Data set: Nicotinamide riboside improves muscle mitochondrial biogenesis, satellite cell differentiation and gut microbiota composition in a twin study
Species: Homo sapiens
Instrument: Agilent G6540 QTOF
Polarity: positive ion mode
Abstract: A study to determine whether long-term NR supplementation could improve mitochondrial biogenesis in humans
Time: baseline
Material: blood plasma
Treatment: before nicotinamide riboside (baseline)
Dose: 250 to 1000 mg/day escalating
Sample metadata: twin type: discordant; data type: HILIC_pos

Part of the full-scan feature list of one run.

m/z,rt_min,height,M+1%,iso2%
239.082,1.13,3.7e2,-,-
201.101,1.14,6.1e2,-,-
146.083,1.14,3.6e2,-,-
303.884,1.15,5.7e2,-,-
155.118,1.15,5.0e2,-,-
312.157,1.15,4.0e2,-,-
615.485,1.16,6.7e2,-,-
363.310,1.16,6.4e2,-,-
319.284,1.16,5.1e2,-,-
153.138,1.17,4.5e2,-,-
251.153,1.17,4.3e2,-,-
167.154,1.17,4.1e2,-,-
127.084,1.17,3.7e2,-,-
408.332,1.18,4.7e2,-,-
234.099,1.18,4.5e2,-,-
100.112,1.18,3.7e2,-,-
271.917,1.19,6.4e2,-,-
213.115,1.19,6.2e2,-,-
119.090,1.19,4.1e2,-,-
352.307,1.20,5.1e2,-,-
142.096,1.20,4.2e2,-,-
383.389,1.20,3.6e2,-,-
378.325,1.21,7.7e2,-,-
340.352,1.21,6.1e2,-,-
218.077,1.22,7.9e2,-,-
133.926,1.22,5.6e2,-,-
308.857,1.22,4.5e2,-,-
131.162,1.22,4.0e2,-,-
199.130,1.23,7.1e2,-,-
279.160,1.23,4.0e2,-,-
566.569,1.23,4.0e2,-,-
470.390,1.23,3.6e2,-,-
122.082,1.24,7.4e2,-,-
257.222,1.24,6.9e2,-,-
128.117,1.24,4.4e2,-,-
251.154,1.25,4.9e2,-,-
131.083,1.25,3.7e2,-,-
494.812,1.26,7.7e2,-,-
293.194,1.26,7.2e2,-,-
195.148,1.26,6.7e2,-,-
